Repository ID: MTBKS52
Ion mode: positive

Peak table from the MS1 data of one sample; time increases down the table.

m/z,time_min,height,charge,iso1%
458.735,17.83,4.8e1,-,-
112.960,17.83,4.8e1,-,-
375.788,17.83,4.7e1,-,-
285.902,17.83,3.5e1,-,-
399.814,17.83,3.4e1,-,-
588.662,17.83,1.9e1,-,-
358.806,17.84,5.2e1,-,-
137.964,17.84,4.3e1,-,-
124.958,17.84,2.7e1,-,-
211.895,17.85,1.3e1,-,-
126.964,17.86,3.4e1,-,-
139.466,17.86,2.4e1,-,-
370.835,17.87,4.4e1,-,-
362.784,17.87,1.8e1,-,-
151.980,17.87,1.2e1,-,-
286.883,17.88,4.7e1,-,-
312.807,17.88,4.0e1,-,-
212.881,17.88,2.9e1,-,-
283.902,17.88,2.8e1,-,-
343.807,17.88,2.7e1,-,-
620.623,17.88,2.3e1,-,-
546.641,17.88,2.1e1,-,-
339.812,17.88,2.0e1,-,-
127.963,17.88,1.2e1,-,-
413.738,17.88,4.2e1,-,-
429.726,17.88,3.9e1,-,-
314.809,17.88,3.3e1,-,-
212.885,17.88,3.0e1,-,-
397.739,17.88,2.7e1,-,-
558.667,17.88,1.2e1,-,-
425.755,17.89,5.4e1,-,-
172.954,17.89,4.9e1,-,-
240.887,17.89,2.4e1,-,-
133.930,17.89,2.3e1,-,-
124.955,17.89,1.7e1,-,-
423.773,17.89,1.5e1,-,-
467.715,17.89,1.2e1,-,-
172.958,17.90,3.0e1,-,-
155.971,17.90,2.1e1,-,-
171.990,17.91,5.6e1,-,-
